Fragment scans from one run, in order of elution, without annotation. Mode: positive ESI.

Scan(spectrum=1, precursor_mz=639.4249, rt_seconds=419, peak_list=[(637.392,307),(636.892,578),(636.390,884),(291.238,364),(247.211,579),(177.116,419),(165.094,254),(155.103,150),(147.084,159),(133.089,999),(124.083,260),(121.067,444),(102.070,210),(89.062,554)])

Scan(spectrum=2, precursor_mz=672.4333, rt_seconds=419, peak_list=[(495.266,254),(451.240,384),(407.213,359),(291.238,459),(247.211,615),(221.143,175),(177.116,485),(166.094,223),(165.094,149),(147.083,201),(144.081,250),(133.089,999),(121.067,290),(89.062,569)])

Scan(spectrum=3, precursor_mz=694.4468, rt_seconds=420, peak_list=[(495.267,288),(451.240,428),(407.213,326),(363.186,168),(291.238,568),(247.211,682),(177.116,528),(166.094,255),(165.095,212),(147.084,188),(144.080,287),(133.089,999),(121.067,282),(89.062,586)])

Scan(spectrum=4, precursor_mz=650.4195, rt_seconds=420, peak_list=[(495.267,319),(451.241,468),(407.213,427),(291.238,543),(247.211,813),(221.143,163),(177.116,530),(166.094,247),(165.094,201),(147.084,262),(144.080,354),(133.089,999),(121.068,346),(89.062,675)])

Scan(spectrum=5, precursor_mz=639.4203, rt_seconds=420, peak_list=[(637.394,362),(636.892,684),(636.390,999),(291.239,304),(247.211,533),(177.116,400),(165.095,257),(147.083,171),(144.081,129),(133.089,894),(124.084,186),(121.068,423),(102.070,196),(89.062,568)])

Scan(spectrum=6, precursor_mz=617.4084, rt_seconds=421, peak_list=[(615.378,295),(614.879,644),(614.376,999),(540.018,293),(291.238,261),(247.211,523),(177.116,339),(165.095,188),(147.084,156),(133.089,775),(124.084,187),(121.068,442),(102.071,180),(89.063,454)])

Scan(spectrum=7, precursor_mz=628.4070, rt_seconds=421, peak_list=[(495.267,284),(451.241,461),(407.214,362),(291.238,454),(247.211,621),(177.116,470),(166.095,229),(165.094,185),(147.084,224),(144.081,320),(133.089,999),(121.067,338),(89.062,665),(85.105,195)])

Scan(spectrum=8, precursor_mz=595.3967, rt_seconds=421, peak_list=[(593.365,385),(592.865,653),(592.363,999),(291.238,224),(247.211,427),(177.116,288),(165.095,204),(147.084,160),(144.081,128),(133.089,756),(124.084,186),(121.068,424),(102.070,163),(89.063,453)])

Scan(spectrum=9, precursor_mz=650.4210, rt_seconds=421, peak_list=[(495.269,265),(451.241,381),(407.214,340),(337.112,182),(291.239,424),(247.211,604),(177.116,469),(166.094,195),(165.094,199),(147.084,191),(144.081,252),(133.089,999),(121.068,323),(89.062,630)])

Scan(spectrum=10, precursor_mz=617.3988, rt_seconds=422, peak_list=[(615.380,331),(614.879,651),(614.377,999),(558.030,178),(540.019,373),(291.238,271),(247.211,451),(177.116,336),(165.095,161),(147.083,172),(133.089,760),(121.067,371),(102.071,166),(89.063,485)])

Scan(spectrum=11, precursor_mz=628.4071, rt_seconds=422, peak_list=[(625.377,191),(495.269,243),(451.243,406),(407.213,348),(291.239,357),(247.211,590),(177.116,491),(166.094,170),(149.099,164),(147.084,224),(144.080,252),(133.089,999),(121.068,256),(89.063,592)])

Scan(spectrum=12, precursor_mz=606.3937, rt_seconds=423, peak_list=[(495.267,260),(451.242,432),(407.214,383),(291.238,405),(247.211,679),(177.116,447),(166.094,155),(165.095,199),(147.084,244),(144.080,260),(133.089,999),(121.068,405),(89.062,602),(85.104,149)])

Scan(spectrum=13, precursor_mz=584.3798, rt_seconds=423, peak_list=[(581.348,333),(495.268,430),(451.242,520),(407.213,477),(291.239,410),(247.212,765),(177.116,639),(166.094,204),(165.095,220),(147.083,291),(144.080,243),(133.089,999),(121.068,473),(89.063,759)])

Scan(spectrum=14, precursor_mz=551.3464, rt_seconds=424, peak_list=[(551.345,999),(549.337,68),(548.839,119),(548.336,153),(495.268,25),(451.242,32),(291.240,32),(247.210,69),(177.116,50),(165.094,29),(147.084,24),(133.089,113),(121.067,85),(89.062,85)])

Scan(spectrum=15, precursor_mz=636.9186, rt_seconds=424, peak_list=[(633.432,244),(451.241,190),(407.213,175),(337.110,269),(291.237,375),(247.212,559),(188.107,163),(177.116,449),(166.095,232),(165.094,235),(144.080,318),(133.089,999),(121.068,402),(89.063,458)])

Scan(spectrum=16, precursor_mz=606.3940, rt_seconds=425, peak_list=[(495.266,291),(451.240,413),(407.212,305),(365.145,171),(291.239,368),(247.211,597),(177.116,377),(165.095,179),(149.100,213),(147.085,239),(144.080,300),(133.088,999),(121.068,325),(89.062,626)])

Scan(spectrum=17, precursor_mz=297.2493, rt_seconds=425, peak_list=[(251.243,144),(184.145,86),(183.142,999),(169.162,336),(169.126,108),(153.131,71),(135.121,89),(121.104,76),(109.104,143),(107.089,48),(95.088,289),(93.072,84),(81.072,170),(79.059,50)])

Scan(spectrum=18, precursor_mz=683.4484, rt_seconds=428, peak_list=[(683.449,999),(680.922,19),(680.422,15),(366.149,35),(365.144,32),(337.113,16),(291.238,11),(247.211,13),(177.116,21),(166.094,11),(144.080,12),(133.089,45),(121.068,12),(89.063,26)])

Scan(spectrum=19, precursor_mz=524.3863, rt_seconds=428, peak_list=[(524.387,207),(522.327,37),(521.324,58),(506.376,42),(341.316,129),(258.116,27),(185.081,60),(184.078,999),(133.090,30),(125.003,54),(121.068,20),(104.110,221),(89.063,24),(86.100,40)])

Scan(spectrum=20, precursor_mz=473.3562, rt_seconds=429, peak_list=[(473.359,999),(471.307,9),(428.344,6),(427.333,13),(382.327,8),(381.325,20),(340.278,6),(251.084,6),(233.078,6),(177.115,7),(165.094,6),(133.090,27),(121.068,9),(89.062,25)])

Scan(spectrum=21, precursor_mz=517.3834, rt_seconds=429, peak_list=[(517.387,999),(515.376,14),(515.326,19),(407.220,12),(261.229,10),(251.088,10),(221.141,11),(177.118,31),(133.090,59),(121.068,24),(89.062,50),(87.047,12),(85.106,14),(71.088,12)])

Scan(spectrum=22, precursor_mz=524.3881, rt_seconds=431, peak_list=[(524.389,272),(522.328,93),(521.326,186),(506.378,45),(341.317,131),(258.118,32),(185.082,70),(184.079,999),(177.118,25),(133.090,61),(125.004,53),(104.110,261),(89.063,29),(86.100,41)])

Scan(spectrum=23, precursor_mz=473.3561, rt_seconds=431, peak_list=[(473.360,999),(471.314,13),(450.297,18),(427.334,25),(371.226,18),(277.103,18),(251.086,24),(239.062,13),(221.052,38),(207.058,13),(177.117,37),(133.092,48),(89.062,48),(85.105,19)])

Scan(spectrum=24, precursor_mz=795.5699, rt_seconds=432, peak_list=[(795.570,999),(794.002,12),(793.554,39),(305.257,7),(261.228,6),(177.119,11),(133.090,20),(89.063,15)])

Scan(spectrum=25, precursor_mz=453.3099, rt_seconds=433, peak_list=[(453.308,999),(451.800,47),(451.302,203),(450.803,333),(450.299,634),(428.286,46),(277.103,54),(251.086,65),(233.076,34),(177.117,68),(146.096,41),(133.090,140),(89.063,125),(85.102,45)])

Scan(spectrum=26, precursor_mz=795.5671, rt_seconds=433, peak_list=[(795.567,999),(794.001,5),(793.549,20),(793.505,10),(177.117,5),(133.089,10),(89.063,6)])

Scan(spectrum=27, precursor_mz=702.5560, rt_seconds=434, peak_list=[(702.555,456),(686.530,94),(685.528,235),(503.318,70),(365.148,89),(261.228,75),(221.144,125),(177.117,535),(134.093,68),(133.090,999),(113.137,71),(89.063,395),(87.048,73),(85.105,102)])

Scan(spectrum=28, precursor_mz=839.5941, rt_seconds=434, peak_list=[(839.596,999),(838.035,6),(837.582,10),(836.644,7),(835.641,7),(177.117,9),(133.089,17)])

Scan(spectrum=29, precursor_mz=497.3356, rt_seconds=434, peak_list=[(497.336,999),(495.828,32),(495.328,73),(494.827,175),(494.327,203),(472.312,26),(333.200,25),(184.080,21),(177.118,42),(144.081,19),(133.090,129),(89.063,105),(85.103,21),(80.058,18)])

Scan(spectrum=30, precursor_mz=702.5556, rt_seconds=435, peak_list=[(702.556,446),(686.533,126),(685.530,317),(503.318,96),(221.143,170),(177.117,578),(175.101,81),(134.093,74),(133.090,999),(127.152,84),(117.094,67),(113.136,71),(89.063,596),(85.103,100)])

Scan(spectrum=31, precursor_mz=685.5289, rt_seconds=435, peak_list=[(683.932,121),(683.449,454),(503.318,46),(261.228,67),(221.144,96),(177.117,462),(133.089,999),(127.150,52),(117.095,65),(113.135,57),(89.063,552),(87.047,56),(85.104,79),(71.089,46)])

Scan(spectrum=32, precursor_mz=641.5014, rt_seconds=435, peak_list=[(639.904,115),(639.422,559),(459.292,58),(261.228,58),(221.144,82),(177.116,392),(163.079,56),(134.093,59),(133.089,999),(117.094,59),(113.136,65),(99.119,49),(89.062,568),(85.104,124)])

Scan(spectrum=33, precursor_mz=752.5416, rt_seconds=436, peak_list=[(752.542,999),(749.521,22),(749.471,14)])

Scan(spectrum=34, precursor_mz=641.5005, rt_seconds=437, peak_list=[(639.905,80),(639.421,318),(221.144,72),(177.116,417),(134.093,64),(133.090,999),(131.073,59),(127.151,61),(117.094,65),(113.136,70),(111.120,56),(99.119,60),(89.063,542),(85.105,158)])

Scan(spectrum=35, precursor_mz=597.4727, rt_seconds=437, peak_list=[(595.874,75),(595.395,560),(415.263,93),(381.106,103),(233.083,100),(221.144,64),(177.116,445),(163.080,62),(134.093,87),(133.090,999),(113.136,66),(89.062,689),(85.104,171),(71.089,87)])

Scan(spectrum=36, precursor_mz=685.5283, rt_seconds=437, peak_list=[(683.933,82),(683.444,196),(271.272,57),(221.144,97),(177.117,481),(134.093,91),(133.089,999),(127.151,80),(117.094,82),(113.135,73),(111.120,51),(89.063,580),(87.048,77),(85.104,162)])

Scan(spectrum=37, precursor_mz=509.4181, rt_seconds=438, peak_list=[(507.345,635),(340.229,58),(333.194,61),(327.211,130),(289.168,58),(283.183,84),(221.141,63),(177.117,470),(144.081,79),(133.089,999),(117.093,54),(89.063,795),(85.104,279),(71.089,144)])

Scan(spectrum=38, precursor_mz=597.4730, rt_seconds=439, peak_list=[(595.874,47),(595.392,131),(415.265,53),(221.142,94),(177.117,502),(134.093,75),(133.089,999),(127.151,63),(117.094,66),(113.134,59),(99.120,52),(89.063,761),(85.104,164),(71.088,70)])

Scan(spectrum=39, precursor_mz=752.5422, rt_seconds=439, peak_list=[(752.542,374),(751.539,999)])

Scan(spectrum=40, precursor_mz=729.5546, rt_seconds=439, peak_list=[(727.462,111),(315.299,70),(271.271,75),(221.144,105),(183.216,93),(177.116,456),(134.092,95),(133.089,999),(131.073,67),(127.151,85),(117.094,106),(99.120,70),(89.063,536),(85.104,127)])

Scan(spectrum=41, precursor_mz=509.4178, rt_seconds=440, peak_list=[(507.343,272),(377.223,59),(375.207,54),(333.198,110),(327.210,98),(289.170,61),(283.185,88),(274.184,57),(177.116,411),(134.092,90),(133.089,916),(89.063,999),(85.104,246),(71.088,110)])

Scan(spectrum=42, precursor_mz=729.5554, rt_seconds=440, peak_list=[(727.467,83),(221.144,93),(183.215,114),(178.121,59),(177.116,504),(134.093,90),(133.089,999),(131.074,70),(127.151,82),(117.094,79),(113.136,70),(99.120,73),(89.062,585),(85.104,97)])

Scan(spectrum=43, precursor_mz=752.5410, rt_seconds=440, peak_list=[(752.541,382),(751.538,999)])

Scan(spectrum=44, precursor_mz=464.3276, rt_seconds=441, peak_list=[(419.238,53),(377.228,72),(333.194,90),(289.170,90),(283.181,131),(239.153,69),(178.120,61),(177.117,289),(134.091,71),(133.089,999),(117.094,62),(89.063,981),(85.104,270),(71.089,150)])

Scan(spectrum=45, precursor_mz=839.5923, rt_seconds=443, peak_list=[(839.592,999),(837.573,6),(836.642,8),(177.116,5),(133.089,12),(89.063,7)])

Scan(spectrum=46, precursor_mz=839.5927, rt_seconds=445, peak_list=[(839.592,999),(836.642,7),(133.090,12),(89.062,6)])

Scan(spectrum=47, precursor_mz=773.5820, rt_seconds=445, peak_list=[(315.299,64),(271.270,77),(265.169,56),(221.143,109),(183.215,214),(177.116,456),(175.101,67),(133.089,999),(127.151,77),(117.094,117),(113.135,54),(89.062,452),(87.047,63),(85.104,87)])

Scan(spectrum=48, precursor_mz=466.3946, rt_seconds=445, peak_list=[(463.319,66),(318.215,64),(296.196,59),(283.182,151),(239.154,93),(195.127,62),(177.116,401),(134.094,82),(133.089,933),(89.063,999),(87.047,59),(85.104,291),(83.089,55),(71.089,159)])

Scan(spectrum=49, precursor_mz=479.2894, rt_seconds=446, peak_list=[(349.149,81),(293.086,89),(283.182,46),(275.074,84),(237.021,111),(220.014,92),(219.010,999),(201.000,97),(193.067,61),(191.015,169),(147.024,47),(137.003,424),(133.089,89),(89.063,81)])

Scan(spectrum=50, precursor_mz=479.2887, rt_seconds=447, peak_list=[(349.149,80),(293.084,87),(283.183,63),(275.074,83),(237.021,99),(220.013,69),(219.010,999),(201.000,97),(193.066,59),(191.015,158),(177.117,59),(137.003,470),(133.089,142),(89.063,127)])

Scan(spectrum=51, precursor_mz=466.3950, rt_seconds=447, peak_list=[(333.197,119),(318.213,87),(289.170,72),(283.184,139),(239.156,86),(178.121,57),(177.116,307),(134.094,92),(133.090,975),(113.137,60),(89.063,999),(85.105,234),(83.089,61),(71.088,99)])

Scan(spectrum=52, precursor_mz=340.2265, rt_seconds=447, peak_list=[(340.227,999),(321.128,79),(318.214,124),(277.103,223),(251.087,302),(249.123,74),(233.076,161),(207.059,218),(183.081,80),(181.041,92),(163.079,314),(163.032,83),(161.069,105),(105.036,295)])

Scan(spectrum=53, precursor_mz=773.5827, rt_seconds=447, peak_list=[(445.245,180),(355.292,154),(315.298,84),(271.271,75),(221.144,108),(183.214,246),(177.116,549),(175.100,75),(134.093,81),(133.089,999),(127.152,78),(117.094,85),(89.063,480),(85.104,162)])

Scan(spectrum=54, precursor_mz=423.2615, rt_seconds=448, peak_list=[(237.059,51),(199.005,156),(181.998,43),(180.994,999),(162.983,321),(152.999,409),(134.987,94)])

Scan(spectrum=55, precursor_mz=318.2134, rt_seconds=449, peak_list=[(318.215,999),(296.202,128),(277.103,305),(251.085,476),(233.075,161),(227.109,121),(207.059,451),(183.082,165),(181.043,146),(163.032,188),(161.068,161),(150.068,328),(149.064,416),(105.037,177)])

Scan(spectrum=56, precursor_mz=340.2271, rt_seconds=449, peak_list=[(340.229,697),(318.213,103),(299.284,193),(298.281,999),(281.271,146),(280.271,576),(277.103,201),(251.087,220),(207.059,178),(163.079,432),(154.128,99),(142.162,169),(109.105,97),(105.037,382)])

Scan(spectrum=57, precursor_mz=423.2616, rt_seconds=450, peak_list=[(237.058,44),(199.005,158),(181.998,44),(180.994,999),(162.983,356),(152.999,468),(134.988,116)])

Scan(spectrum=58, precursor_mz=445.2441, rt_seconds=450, peak_list=[(445.244,166),(443.346,999),(389.180,73),(333.116,34),(315.104,54),(259.041,41),(179.072,46)])

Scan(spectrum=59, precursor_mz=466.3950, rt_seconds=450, peak_list=[(283.181,105),(252.173,235),(237.057,174),(199.005,227),(180.994,999),(177.116,231),(162.983,151),(161.069,123),(152.998,197),(134.093,53),(133.089,620),(89.063,663),(85.104,175),(71.089,88)])

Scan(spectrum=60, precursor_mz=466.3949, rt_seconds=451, peak_list=[(283.181,132),(252.172,314),(239.155,69),(237.059,77),(199.004,159),(180.993,698),(177.117,284),(162.983,85),(161.069,102),(152.998,151),(133.089,845),(89.063,999),(85.104,227),(71.088,73)])

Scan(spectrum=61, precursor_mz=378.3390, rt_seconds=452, peak_list=[(228.982,147),(195.127,529),(183.215,87),(177.115,143),(151.102,110),(149.065,57),(145.104,152),(134.096,60),(133.089,612),(107.071,102),(97.103,58),(89.063,999),(85.103,214),(71.087,301)])

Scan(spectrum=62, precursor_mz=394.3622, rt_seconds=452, peak_list=[(391.766,193),(377.337,159),(207.065,87),(195.127,743),(177.116,196),(157.106,87),(155.011,208),(151.100,244),(133.090,999),(107.073,143),(89.062,980),(85.106,281),(71.091,92)])

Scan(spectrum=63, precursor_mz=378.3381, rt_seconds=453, peak_list=[(195.127,341),(178.122,57),(177.117,178),(151.099,85),(147.121,86),(134.094,86),(133.089,876),(127.152,50),(90.065,60),(89.062,999),(86.106,52),(85.104,330),(71.088,150)])

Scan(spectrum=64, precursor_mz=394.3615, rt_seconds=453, peak_list=[(230.158,71),(196.131,105),(195.126,695),(177.117,98),(157.104,101),(151.099,200),(147.043,102),(145.102,86),(133.089,999),(107.074,86),(90.067,78),(89.062,932),(85.103,179),(71.088,179)])

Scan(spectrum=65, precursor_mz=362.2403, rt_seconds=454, peak_list=[(362.240,999),(340.727,66),(340.233,77),(321.129,90),(277.102,213),(271.137,93),(252.088,54),(251.086,181),(249.121,82),(233.077,140),(207.058,194),(189.049,63),(161.069,71),(105.036,70)])

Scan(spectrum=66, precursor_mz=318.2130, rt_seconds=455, peak_list=[(318.213,999),(277.104,395),(251.087,377),(233.074,264),(207.058,438),(205.096,110),(189.045,121),(183.083,158),(181.042,143),(163.031,167),(161.068,220),(150.066,361),(149.062,394),(105.036,220)])

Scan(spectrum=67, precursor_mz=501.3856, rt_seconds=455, peak_list=[(501.386,999),(499.374,17),(444.349,15),(443.346,36)])

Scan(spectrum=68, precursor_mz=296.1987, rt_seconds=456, peak_list=[(296.199,999),(277.102,531),(274.186,126),(251.086,608),(233.075,340),(225.068,189),(207.057,729),(205.095,261),(189.048,196),(183.083,320),(181.042,320),(163.030,292),(161.069,528),(145.021,118)])

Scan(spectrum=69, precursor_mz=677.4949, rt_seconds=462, peak_list=[(677.495,999),(675.472,18),(367.154,10),(366.147,49),(365.143,302),(355.288,7),(338.113,18),(337.111,147),(133.090,9),(89.063,8)])

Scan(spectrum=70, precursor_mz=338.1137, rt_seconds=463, peak_list=[(338.115,999),(277.104,348),(251.085,544),(233.074,213),(207.058,542),(205.100,222),(161.068,278)])

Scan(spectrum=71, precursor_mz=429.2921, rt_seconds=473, peak_list=[(427.346,999),(226.078,79),(225.080,756),(207.069,190),(197.085,440),(179.073,537),(169.089,74),(165.058,62),(153.094,72),(151.078,745),(135.082,122),(126.100,73),(125.100,299),(125.064,112)])

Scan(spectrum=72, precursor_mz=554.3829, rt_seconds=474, peak_list=[(554.383,999),(552.374,20),(551.877,23),(551.373,33),(447.295,11),(369.344,19),(327.214,14),(177.113,19),(175.135,15),(133.088,28),(89.060,15),(85.106,12),(59.054,11)])

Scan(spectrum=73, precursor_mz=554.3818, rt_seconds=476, peak_list=[(554.383,999),(552.365,20),(551.881,40),(551.845,18),(551.374,34),(505.342,17),(370.346,13),(177.120,24),(133.089,22),(117.093,20),(89.061,14),(81.033,13)])

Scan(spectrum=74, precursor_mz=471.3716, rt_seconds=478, peak_list=[(471.375,999),(469.348,42),(189.116,54),(137.136,30),(113.026,70),(109.102,29)])

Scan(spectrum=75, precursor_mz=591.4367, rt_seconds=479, peak_list=[(591.443,25),(589.439,264),(429.380,45),(413.376,48),(412.372,310),(411.369,999)])

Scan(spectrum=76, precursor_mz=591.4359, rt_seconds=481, peak_list=[(589.439,140),(429.380,30),(413.375,45),(412.373,309),(411.369,999)])

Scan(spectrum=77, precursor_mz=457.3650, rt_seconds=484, peak_list=[(457.358,877),(455.360,999),(440.371,49),(439.364,147),(438.354,32),(437.349,165),(422.356,100),(421.354,378),(403.339,37),(215.146,28),(193.161,37),(175.152,42),(135.120,26),(121.103,52)])

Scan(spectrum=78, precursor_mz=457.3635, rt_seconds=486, peak_list=[(457.358,999),(455.356,523),(455.300,47),(439.362,63),(437.348,32),(422.355,58),(421.354,191),(283.211,25),(203.180,25),(193.160,29),(187.150,42),(149.137,27),(133.102,32),(121.105,27)])

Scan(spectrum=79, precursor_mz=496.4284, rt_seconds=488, peak_list=[(494.340,297),(493.331,443),(441.223,531),(439.197,153),(429.339,211),(393.194,277),(385.149,279),(365.202,999),(329.095,234),(283.173,148),(177.115,383),(133.088,674),(101.062,171),(89.061,352)])

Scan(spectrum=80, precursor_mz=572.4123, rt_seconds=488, peak_list=[(570.418,300),(570.366,320),(569.878,621),(569.370,886),(563.385,243),(505.342,532),(447.299,340),(365.139,456),(337.111,904),(313.204,301),(261.113,498),(233.183,383),(175.136,758),(117.093,999)])

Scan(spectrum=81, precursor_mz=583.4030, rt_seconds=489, peak_list=[(583.404,999),(581.409,21),(580.892,27),(580.397,24),(563.380,11),(558.023,12),(505.339,13),(447.297,10),(389.256,12),(331.210,14),(313.202,11),(177.114,10),(175.136,11),(117.095,12)])

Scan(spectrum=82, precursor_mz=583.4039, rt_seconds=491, peak_list=[(583.404,999),(581.400,23),(580.872,16),(580.393,25),(580.355,22),(563.392,10),(558.028,21),(447.304,16),(389.261,16),(309.285,16),(175.136,18),(133.087,15),(117.094,12),(115.078,14)])

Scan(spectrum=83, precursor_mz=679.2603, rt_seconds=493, peak_list=[(677.488,50),(677.446,45),(367.149,31),(366.145,244),(365.143,999),(339.118,27),(338.111,87),(337.110,516)])

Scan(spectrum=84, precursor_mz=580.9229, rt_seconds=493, peak_list=[(449.201,80),(393.138,52),(319.062,146),(264.002,78),(262.999,999),(244.988,197),(237.056,91),(235.003,317),(219.009,65),(216.992,67),(199.003,97),(180.992,467),(162.981,63),(152.997,70)])

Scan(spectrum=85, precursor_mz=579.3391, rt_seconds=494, peak_list=[(449.201,76),(375.126,57),(319.062,156),(264.002,95),(262.999,999),(244.988,214),(237.055,84),(235.003,350),(219.008,95),(216.992,66),(199.002,90),(180.992,494),(162.981,78),(152.997,62)])

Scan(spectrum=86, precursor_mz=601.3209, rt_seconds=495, peak_list=[(601.321,999),(546.262,47),(545.258,164),(528.249,43),(527.247,156),(501.265,46),(500.255,31),(499.251,105),(471.183,90),(443.188,37),(316.104,47),(315.102,397),(259.038,165),(179.070,123)])

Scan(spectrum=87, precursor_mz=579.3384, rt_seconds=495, peak_list=[(449.201,73),(375.126,52),(319.062,145),(264.002,101),(262.999,999),(244.988,183),(237.055,101),(235.003,322),(219.008,80),(216.992,72),(199.003,91),(180.992,475),(162.981,79),(152.997,67)])

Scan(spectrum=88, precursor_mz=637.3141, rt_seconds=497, peak_list=[(637.315,458),(635.432,29),(583.259,76),(582.255,357),(581.252,999),(526.192,92),(525.187,329),(469.125,41),(394.094,56),(393.091,330),(337.028,172),(295.113,26),(239.049,30),(147.117,67)])

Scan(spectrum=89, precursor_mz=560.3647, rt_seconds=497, peak_list=[(560.364,999),(558.851,49),(558.354,94),(557.357,56),(393.208,30),(310.284,50),(309.283,401),(247.251,29),(233.181,26),(157.124,47),(117.092,35),(115.076,34),(99.047,26),(87.044,28)])

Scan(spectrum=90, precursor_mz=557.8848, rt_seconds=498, peak_list=[(555.403,153),(554.369,88),(310.282,165),(309.283,999),(133.087,126),(115.076,125)])

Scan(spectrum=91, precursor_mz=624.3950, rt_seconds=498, peak_list=[(622.038,999),(558.025,36),(540.014,100),(477.996,39)])

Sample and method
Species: Homo sapiens
MS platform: maXis
Preparation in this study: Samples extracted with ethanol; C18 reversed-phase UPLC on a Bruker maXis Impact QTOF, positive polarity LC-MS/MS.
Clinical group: healthy late preterm infant
Method: C18 RP-UPLC maXis Impact positive mode
Material: feces
Tags: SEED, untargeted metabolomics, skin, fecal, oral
